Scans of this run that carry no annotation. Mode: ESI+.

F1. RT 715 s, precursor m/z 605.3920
{"mzs": [159.061, 170.974, 177.085, 205.116, 225.082, 243.116, 275.189, 287.143, 295.174, 300.172, 303.227, 315.186, 329.188, 342.996, 361.242, 379.212, 434.018, 437.226, 443.315, 446.788, 449.758, 481.141, 542.658, 545.332, 560.868, 565.314, 567.286, 605.393],
 "intensities": [21, 48, 26, 22, 71, 19, 26, 27, 21, 26, 26, 19, 26, 45, 22, 21, 19, 77, 27, 25, 39, 22, 22, 22, 25, 19, 26, 100]}

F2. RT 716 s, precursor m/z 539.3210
{"mzs": [115.078, 133.088, 146.961, 153.013, 157.099, 161.053, 177.112, 239.127, 256.267, 277.162, 300.228, 304.220, 316.781, 327.196, 348.197, 350.215, 355.161, 357.237, 379.021, 412.222, 439.798, 441.226, 468.503, 469.239, 498.272, 503.404, 511.326, 516.340, 521.339, 529.672],
 "intensities": [39, 100, 34, 41, 31, 31, 39, 36, 33, 38, 28, 30, 38, 31, 31, 42, 47, 31, 30, 28, 39, 52, 34, 28, 69, 56, 30, 31, 28, 28]}

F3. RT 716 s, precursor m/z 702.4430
{"mzs": [103.968, 145.125, 151.082, 171.103, 215.142, 238.236, 254.149, 260.212, 263.166, 271.178, 297.082, 334.972, 359.202, 366.172, 373.225, 397.222, 413.783, 437.277, 461.791, 517.844, 552.842, 605.264, 613.484, 614.380, 626.708, 663.303, 666.407, 702.450],
 "intensities": [46, 54, 97, 46, 51, 59, 56, 62, 51, 95, 54, 51, 46, 95, 54, 100, 46, 64, 46, 46, 51, 51, 77, 62, 46, 49, 87, 46]}

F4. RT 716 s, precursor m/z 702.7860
{"mzs": [89.057, 133.083, 153.062, 173.198, 179.090, 179.125, 208.134, 215.152, 230.151, 231.136, 245.772, 261.949, 277.840, 280.218, 281.049, 293.057, 308.866, 311.319, 320.926, 332.721, 371.254, 397.250, 403.227, 405.187, 443.089, 455.331, 456.704, 493.232, 534.291, 563.477, 575.518, 582.867, 644.746, 669.316, 676.354],
 "intensities": [60, 54, 94, 63, 54, 57, 69, 74, 74, 100, 71, 60, 60, 57, 51, 69, 77, 51, 86, 51, 77, 74, 54, 57, 60, 57, 57, 51, 94, 57, 60, 86, 51, 91, 51]}

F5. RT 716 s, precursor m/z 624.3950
{"mzs": [83.904, 89.062, 107.089, 115.113, 117.095, 209.124, 209.166, 233.115, 242.125, 260.066, 295.111, 329.025, 337.200, 339.191, 341.164, 357.229, 372.152, 387.093, 412.933, 415.027, 425.175, 438.225, 445.223, 452.265, 494.429, 515.431, 533.920, 551.485, 559.386, 563.341, 563.357, 596.686, 599.027, 606.476, 607.480, 624.391],
 "intensities": [87, 74, 61, 67, 52, 41, 43, 67, 65, 46, 41, 61, 41, 43, 59, 41, 74, 50, 72, 39, 52, 39, 46, 39, 41, 76, 46, 46, 46, 43, 64, 52, 46, 59, 100, 52]}

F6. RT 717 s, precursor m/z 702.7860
{"mzs": [131.018, 133.083, 135.064, 163.113, 177.114, 273.167, 339.204, 373.183, 384.789, 441.157, 477.313, 477.894, 503.291, 503.324, 504.277, 506.239, 535.891, 562.449, 563.518, 598.374, 623.415, 676.285, 677.708, 679.906, 695.451],
 "intensities": [40, 45, 23, 25, 19, 22, 27, 34, 25, 28, 23, 29, 25, 100, 20, 21, 29, 22, 68, 32, 41, 22, 20, 19, 37]}

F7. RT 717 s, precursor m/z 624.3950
{"mzs": [59.048, 89.055, 131.071, 155.096, 171.093, 186.120, 215.145, 245.032, 246.102, 254.055, 295.222, 311.246, 315.155, 316.320, 352.214, 395.304, 425.167, 436.141, 473.964, 498.208, 510.206, 512.830, 519.317, 533.024, 542.186, 549.355, 554.386, 566.326, 585.870, 589.160, 589.353, 591.367, 597.320, 619.400],
 "intensities": [18, 28, 18, 15, 19, 23, 19, 64, 100, 19, 21, 21, 17, 21, 24, 30, 15, 15, 31, 16, 15, 22, 15, 17, 15, 17, 60, 15, 48, 29, 20, 17, 21, 19]}

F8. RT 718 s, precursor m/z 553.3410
{"mzs": [81.028, 128.086, 165.093, 208.956, 211.246, 223.893, 227.145, 250.151, 252.135, 281.061, 281.171, 314.155, 314.201, 317.161, 319.227, 327.204, 416.166, 421.318, 454.258, 464.293, 471.174, 494.335, 507.237, 513.363, 517.235, 518.346, 526.351],
 "intensities": [34, 47, 58, 40, 45, 45, 62, 38, 38, 38, 49, 45, 38, 45, 38, 100, 60, 47, 43, 57, 38, 34, 34, 34, 40, 75, 58]}

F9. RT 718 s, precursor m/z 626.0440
{"mzs": [226.180, 271.181, 287.289, 318.285, 347.979, 379.246, 383.195, 383.747, 394.103, 409.231, 459.887, 463.301, 505.453, 537.487, 544.052, 569.875, 582.351, 585.281, 586.415, 586.979, 609.357, 626.040],
 "intensities": [30, 30, 77, 38, 34, 39, 31, 38, 41, 39, 49, 39, 38, 36, 30, 36, 43, 36, 30, 34, 30, 100]}

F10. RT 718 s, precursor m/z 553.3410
{"mzs": [81.068, 89.063, 120.051, 132.985, 133.076, 133.087, 141.163, 177.111, 191.138, 200.202, 206.165, 219.138, 224.856, 276.171, 295.273, 300.809, 327.207, 333.124, 341.184, 355.058, 371.110, 374.351, 382.266, 384.216, 385.197, 424.901, 438.259, 442.957, 453.203, 463.244, 472.098, 503.811, 513.400, 514.233, 547.259],
 "intensities": [39, 39, 35, 35, 76, 43, 75, 43, 53, 35, 39, 45, 55, 45, 43, 39, 37, 53, 57, 76, 73, 100, 51, 35, 39, 51, 43, 37, 39, 45, 35, 69, 80, 53, 76]}

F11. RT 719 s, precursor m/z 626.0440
{"mzs": [115.073, 172.109, 180.063, 180.182, 221.143, 274.940, 287.200, 289.221, 310.185, 318.106, 337.217, 366.822, 371.145, 384.302, 396.228, 439.883, 447.283, 483.099, 502.132, 553.286, 564.372, 566.261, 575.513, 583.220, 586.242, 586.291, 586.339, 624.522],
 "intensities": [45, 50, 35, 33, 42, 33, 32, 35, 35, 30, 30, 30, 38, 40, 47, 43, 30, 32, 33, 33, 38, 98, 30, 33, 35, 35, 100, 33]}

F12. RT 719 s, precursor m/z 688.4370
{"mzs": [147.101, 163.152, 164.116, 168.016, 173.122, 186.125, 193.159, 201.136, 286.095, 325.204, 344.155, 347.083, 348.222, 387.178, 404.241, 408.262, 412.880, 416.100, 422.290, 435.183, 437.169, 453.116, 500.309, 512.800, 541.884, 550.369, 557.352, 560.399, 579.222, 596.777, 601.349, 626.111, 643.026, 671.387],
 "intensities": [92, 65, 68, 54, 49, 65, 59, 62, 54, 57, 78, 54, 57, 68, 76, 73, 57, 57, 73, 57, 65, 51, 49, 59, 62, 70, 100, 54, 51, 70, 65, 62, 68, 68]}

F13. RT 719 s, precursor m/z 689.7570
{"mzs": [157.103, 171.973, 186.124, 256.820, 333.050, 333.072, 339.163, 342.126, 365.193, 371.753, 374.044, 401.042, 432.359, 461.033, 502.826, 527.439, 527.482, 531.300, 549.477, 572.312, 592.779, 598.317, 634.427, 645.814, 650.430, 654.388, 656.306, 661.630, 665.427, 677.198, 687.394, 689.767],
 "intensities": [9, 6, 8, 6, 9, 7, 5, 5, 5, 8, 5, 5, 10, 10, 8, 5, 5, 6, 5, 5, 6, 5, 7, 5, 6, 5, 12, 17, 10, 5, 5, 100]}

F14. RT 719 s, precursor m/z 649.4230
{"mzs": [108.087, 171.123, 194.016, 287.118, 289.221, 307.191, 353.124, 359.777, 366.222, 372.205, 395.271, 399.124, 415.337, 434.663, 436.505, 463.293, 476.923, 479.876, 496.390, 497.075, 543.337, 551.491, 569.043, 577.254, 588.415, 591.384, 591.785, 606.913, 611.316, 632.400, 632.434, 649.419],
 "intensities": [15, 15, 14, 37, 17, 21, 15, 17, 21, 24, 16, 15, 15, 18, 14, 15, 19, 17, 19, 14, 28, 16, 14, 16, 14, 15, 14, 15, 15, 20, 18, 100]}

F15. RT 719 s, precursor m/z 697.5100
{"mzs": [173.158, 205.141, 311.292, 369.219, 371.163, 423.305, 462.988, 469.218, 469.241, 474.752, 503.216, 514.163, 555.319, 566.476, 579.401, 581.423, 597.323, 639.923, 655.302, 655.405],
 "intensities": [19, 24, 27, 100, 19, 42, 17, 31, 18, 36, 20, 19, 25, 24, 17, 23, 21, 19, 20, 17]}

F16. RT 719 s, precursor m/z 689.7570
{"mzs": [128.108, 195.146, 285.833, 305.138, 312.094, 339.199, 376.305, 449.468, 495.115, 498.834, 500.250, 544.873, 559.246, 597.373, 644.368, 653.346, 666.875],
 "intensities": [87, 61, 66, 61, 47, 66, 100, 68, 66, 61, 61, 47, 66, 47, 47, 47, 61]}

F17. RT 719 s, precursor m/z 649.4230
{"mzs": [255.152, 270.101, 279.937, 283.173, 296.848, 348.189, 349.257, 349.904, 408.026, 429.161, 459.349, 483.182, 495.568, 520.360, 526.809, 545.304, 550.945, 576.295, 586.829, 586.892, 587.403, 589.329, 613.458, 619.902],
 "intensities": [34, 33, 23, 23, 30, 27, 100, 24, 35, 58, 25, 25, 43, 24, 25, 24, 25, 43, 33, 33, 37, 23, 25, 57]}

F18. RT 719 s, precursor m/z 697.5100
{"mzs": [81.038, 274.193, 276.906, 289.185, 338.953, 353.266, 374.024, 375.073, 391.256, 413.179, 425.334, 446.270, 497.377, 544.312, 549.351, 563.083, 576.216, 587.080, 594.958, 599.474, 610.345, 652.219, 684.305, 688.887],
 "intensities": [58, 100, 58, 66, 50, 47, 63, 71, 79, 53, 61, 50, 61, 53, 53, 79, 55, 63, 47, 53, 53, 100, 47, 47]}

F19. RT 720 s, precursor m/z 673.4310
{"mzs": [164.924, 173.091, 206.112, 207.175, 233.185, 255.111, 265.111, 333.214, 346.174, 349.208, 361.045, 371.245, 375.262, 379.251, 391.935, 395.205, 402.336, 420.704, 438.352, 447.321, 480.921, 527.307, 530.144, 535.278, 535.414, 547.350, 562.849, 572.253, 591.363, 610.331, 632.352, 655.357, 673.439],
 "intensities": [54, 28, 38, 31, 72, 36, 51, 35, 32, 27, 51, 32, 27, 100, 31, 46, 28, 85, 27, 32, 45, 47, 27, 32, 27, 70, 27, 32, 53, 34, 42, 32, 65]}

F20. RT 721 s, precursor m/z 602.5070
{"mzs": [123.942, 157.102, 209.077, 226.076, 272.934, 274.102, 279.141, 279.972, 316.689, 328.077, 353.234, 404.350, 428.246, 430.250, 432.353, 441.264, 504.572, 516.418, 520.190, 534.844, 538.097, 542.287, 549.369, 557.273, 561.319, 562.294, 562.962, 567.359, 568.347, 585.519, 600.399],
 "intensities": [56, 72, 77, 54, 49, 56, 74, 56, 51, 59, 49, 56, 69, 46, 54, 51, 59, 51, 51, 54, 62, 100, 74, 74, 69, 69, 64, 46, 54, 74, 49]}

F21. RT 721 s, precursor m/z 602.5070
{"mzs": [147.114, 193.129, 198.132, 285.178, 290.087, 293.165, 316.179, 316.218, 320.690, 334.216, 343.813, 358.203, 368.168, 403.312, 403.335, 431.362, 432.293, 447.126, 447.231, 464.380, 467.244, 472.185, 487.320, 542.304, 543.004, 556.151, 561.455, 562.247, 565.368, 572.376, 574.014, 577.365],
 "intensities": [44, 30, 35, 22, 30, 26, 37, 27, 22, 23, 31, 25, 35, 27, 100, 25, 32, 37, 25, 22, 28, 99, 47, 35, 91, 27, 22, 32, 25, 25, 23, 32]}

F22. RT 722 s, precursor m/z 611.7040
{"mzs": [203.095, 239.151, 278.154, 285.845, 293.119, 312.332, 327.205, 327.258, 338.114, 418.148, 482.293, 488.962, 507.302, 533.378, 547.328, 566.276, 567.455, 571.282, 571.359, 576.455, 595.309, 600.971],
 "intensities": [85, 34, 29, 43, 38, 31, 43, 37, 31, 28, 98, 46, 28, 100, 42, 35, 32, 35, 78, 40, 42, 40]}

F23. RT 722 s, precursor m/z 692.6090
{"mzs": [147.099, 229.145, 243.938, 295.255, 309.264, 309.278, 309.290, 371.155, 397.356, 402.184, 415.252, 551.500, 558.255, 566.845, 588.070, 629.364, 650.454, 688.420, 692.613],
 "intensities": [9, 10, 10, 10, 22, 87, 90, 9, 12, 14, 9, 12, 11, 12, 9, 9, 10, 12, 100]}

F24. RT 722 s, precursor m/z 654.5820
{"mzs": [104.990, 161.121, 233.134, 245.108, 252.138, 255.247, 267.106, 269.242, 269.252, 283.241, 283.260, 283.276, 284.264, 297.280, 311.293, 312.303, 329.154, 352.930, 357.429, 386.360, 412.005, 425.019, 455.231, 458.115, 535.359, 538.167, 564.356, 570.337, 584.341, 595.322, 609.411, 625.856, 636.324, 637.327],
 "intensities": [20, 16, 22, 16, 19, 27, 16, 17, 49, 17, 57, 26, 43, 75, 100, 19, 35, 32, 20, 27, 34, 25, 17, 25, 25, 20, 27, 22, 20, 20, 27, 19, 19, 26]}

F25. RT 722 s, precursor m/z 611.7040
{"mzs": [117.087, 135.118, 161.113, 221.145, 237.128, 268.031, 284.259, 288.941, 295.243, 311.388, 315.220, 320.797, 358.226, 384.329, 397.149, 413.170, 430.037, 434.174, 444.178, 464.918, 478.854, 485.292, 493.116, 549.324, 564.408, 577.428, 583.374, 595.717, 597.659],
 "intensities": [36, 34, 34, 31, 38, 36, 31, 36, 78, 48, 40, 31, 31, 36, 45, 31, 34, 31, 34, 38, 64, 43, 34, 34, 36, 34, 100, 38, 55]}

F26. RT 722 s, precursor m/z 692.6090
{"mzs": [89.066, 95.085, 130.045, 141.099, 161.130, 222.119, 225.216, 259.171, 309.277, 309.296, 310.295, 324.836, 353.191, 372.761, 379.029, 397.348, 414.158, 417.211, 427.311, 438.330, 440.322, 464.213, 486.177, 488.323, 489.452, 501.350, 552.513, 554.625, 564.502, 566.441, 600.990, 623.290, 653.493, 674.753],
 "intensities": [20, 12, 12, 20, 12, 13, 15, 11, 100, 29, 29, 11, 10, 20, 17, 14, 10, 21, 11, 12, 13, 14, 15, 17, 17, 11, 15, 12, 11, 12, 11, 14, 15, 13]}

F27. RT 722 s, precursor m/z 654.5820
{"mzs": [133.090, 156.113, 265.075, 267.917, 269.238, 269.259, 283.263, 283.281, 284.269, 297.277, 298.276, 311.169, 311.285, 311.299, 319.100, 319.181, 387.202, 392.258, 437.232, 437.266, 481.101, 486.771, 487.322, 563.362, 570.431, 581.381, 587.320, 597.425, 613.284, 617.331, 642.101, 643.801],
 "intensities": [15, 22, 12, 10, 10, 27, 100, 72, 9, 56, 22, 14, 9, 30, 10, 10, 13, 23, 30, 9, 14, 14, 14, 25, 10, 10, 16, 19, 10, 11, 11, 12]}

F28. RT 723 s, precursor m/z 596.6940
{"mzs": [173.117, 214.124, 215.037, 241.083, 246.968, 261.147, 269.120, 288.975, 315.103, 319.231, 320.132, 387.251, 438.322, 451.388, 474.261, 490.938, 515.439, 556.170, 556.292, 557.371, 561.330, 577.694, 579.295],
 "intensities": [37, 37, 47, 100, 45, 41, 41, 39, 47, 39, 55, 45, 67, 59, 39, 35, 41, 39, 35, 39, 53, 47, 39]}

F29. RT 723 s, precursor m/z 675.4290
{"mzs": [133.089, 151.059, 219.167, 248.165, 288.931, 297.826, 359.202, 361.109, 363.012, 381.071, 404.414, 405.036, 426.791, 439.398, 441.250, 445.205, 445.269, 478.260, 532.287, 567.266, 613.282, 635.128, 635.275, 657.776, 662.861, 668.413, 675.424],
 "intensities": [4, 6, 7, 4, 4, 5, 4, 6, 8, 8, 8, 5, 4, 6, 5, 5, 4, 5, 9, 5, 5, 5, 5, 4, 5, 5, 100]}

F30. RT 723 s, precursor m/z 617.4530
{"mzs": [59.047, 139.149, 167.078, 226.112, 233.182, 271.176, 295.146, 315.140, 337.353, 341.884, 362.124, 405.150, 415.708, 437.971, 442.260, 449.208, 458.769, 489.398, 519.376, 520.590, 523.317, 544.357, 558.681, 559.388, 574.305, 575.347, 577.362, 581.666, 583.891, 588.695, 595.358, 595.880, 617.462],
 "intensities": [4, 5, 7, 6, 7, 6, 4, 4, 5, 4, 4, 4, 4, 5, 4, 5, 4, 4, 5, 6, 5, 8, 5, 5, 4, 5, 4, 8, 5, 5, 5, 4, 100]}

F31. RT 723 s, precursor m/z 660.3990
{"mzs": [100.120, 136.078, 221.183, 231.166, 301.811, 320.224, 339.102, 368.014, 369.265, 378.268, 385.238, 388.206, 414.277, 469.356, 495.210, 507.239, 529.142, 543.361, 573.464, 577.365, 625.370, 642.077, 643.451],
 "intensities": [38, 21, 33, 50, 21, 28, 24, 66, 24, 36, 21, 22, 43, 22, 38, 27, 23, 33, 100, 30, 21, 26, 21]}

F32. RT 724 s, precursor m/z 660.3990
{"mzs": [101.057, 181.128, 186.121, 213.117, 255.163, 269.206, 305.173, 315.158, 331.175, 336.234, 369.191, 404.148, 434.778, 442.312, 455.325, 497.221, 501.356, 511.058, 550.141, 579.002, 598.587, 603.397, 625.439, 655.046],
 "intensities": [35, 25, 33, 31, 31, 24, 43, 28, 49, 56, 28, 25, 43, 24, 28, 27, 28, 25, 45, 27, 24, 35, 100, 39]}

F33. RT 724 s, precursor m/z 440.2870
{"mzs": [80.957, 101.060, 123.126, 149.123, 165.096, 195.143, 205.031, 219.050, 220.098, 240.157, 255.211, 255.952, 299.255, 308.840, 314.246, 325.883, 338.251, 359.221, 381.248, 383.237, 385.259, 385.272, 395.223, 395.306, 395.323, 399.189, 399.215, 399.230, 399.262, 399.292, 400.274, 400.299, 420.154, 423.281, 440.291],
 "intensities": [42, 71, 37, 29, 37, 31, 23, 34, 27, 23, 22, 31, 26, 49, 26, 28, 34, 34, 22, 29, 53, 38, 38, 25, 33, 81, 75, 44, 80, 100, 65, 23, 41, 29, 23]}

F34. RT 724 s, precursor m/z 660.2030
{"mzs": [159.134, 164.928, 208.135, 213.104, 215.183, 244.145, 301.146, 301.864, 306.229, 327.873, 340.951, 346.154, 349.073, 369.185, 369.210, 387.192, 387.210, 388.195, 405.998, 440.389, 454.050, 455.354, 456.938, 460.332, 469.370, 483.367, 497.381, 498.389, 500.502, 556.199, 614.934, 619.162, 625.412, 625.440, 643.098, 643.493],
 "intensities": [28, 34, 19, 18, 32, 19, 20, 22, 20, 19, 22, 19, 19, 36, 24, 17, 100, 19, 17, 19, 17, 23, 17, 22, 23, 34, 23, 17, 35, 44, 18, 18, 36, 19, 18, 37]}

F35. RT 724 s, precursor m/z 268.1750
{"mzs": [79.052, 80.970, 98.977, 107.085, 127.065, 128.065, 131.084, 136.070, 157.100, 179.081, 179.088, 205.104, 210.130, 213.076, 213.168, 217.182, 237.067, 238.150, 253.171],
 "intensities": [37, 33, 32, 37, 33, 58, 33, 42, 32, 40, 42, 63, 77, 44, 100, 32, 32, 32, 42]}

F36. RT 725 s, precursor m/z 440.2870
{"mzs": [96.923, 132.989, 139.086, 149.135, 173.132, 180.179, 184.901, 189.060, 195.145, 203.032, 205.037, 213.160, 245.170, 245.181, 246.158, 255.087, 260.059, 277.226, 311.175, 314.213, 336.937, 353.147, 366.244, 385.276, 394.315, 395.317, 399.130, 399.226, 399.249, 399.279, 400.250, 401.260, 404.346, 412.326, 422.311, 440.285],
 "intensities": [43, 20, 29, 21, 31, 35, 28, 44, 58, 23, 19, 20, 36, 62, 71, 21, 20, 44, 87, 20, 21, 20, 20, 65, 23, 20, 26, 22, 45, 54, 20, 43, 23, 23, 20, 100]}

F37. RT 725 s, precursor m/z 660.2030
{"mzs": [81.071, 112.905, 157.098, 181.957, 194.131, 199.107, 213.112, 237.052, 263.185, 275.159, 277.139, 287.057, 292.180, 307.077, 339.151, 339.238, 361.997, 362.100, 369.203, 387.197, 387.236, 422.786, 433.349, 455.353, 491.287, 497.354, 538.384, 574.915, 587.102, 620.213, 620.331, 625.430, 641.767, 643.467, 651.365],
 "intensities": [24, 80, 27, 35, 34, 100, 24, 21, 25, 41, 21, 28, 22, 24, 88, 33, 53, 28, 47, 21, 24, 28, 29, 61, 26, 34, 55, 21, 24, 25, 24, 32, 61, 49, 36]}

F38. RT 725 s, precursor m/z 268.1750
{"mzs": [83.048, 111.121, 135.110, 137.975, 154.980, 171.104, 186.030, 193.121, 196.113, 197.119, 210.134, 227.159, 239.157, 239.169, 241.772, 252.178, 254.103],
 "intensities": [39, 28, 25, 100, 27, 28, 25, 85, 72, 30, 62, 25, 28, 31, 35, 100, 34]}

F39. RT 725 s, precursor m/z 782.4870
{"mzs": [283.262, 394.138, 408.150, 413.309, 435.782, 459.215, 471.664, 474.380, 476.073, 530.152, 577.118, 622.733, 644.742, 656.368, 703.240, 708.532, 782.495],
 "intensities": [3, 6, 3, 4, 3, 3, 3, 8, 4, 3, 3, 3, 3, 4, 5, 10, 100]}

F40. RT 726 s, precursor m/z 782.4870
{"mzs": [134.101, 400.202, 408.013, 411.337, 458.227, 483.360, 504.922, 626.965, 653.052, 660.446, 686.609, 709.395, 734.932, 735.525, 747.312],
 "intensities": [87, 67, 45, 47, 82, 47, 53, 50, 53, 55, 45, 100, 53, 70, 53]}

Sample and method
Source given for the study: cover crops
Preparation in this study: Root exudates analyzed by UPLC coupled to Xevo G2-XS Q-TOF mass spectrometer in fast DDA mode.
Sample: material: root exudate
Dataset: CoverCrop RootExudates LCMS/MS DDA
Keywords: cover crops
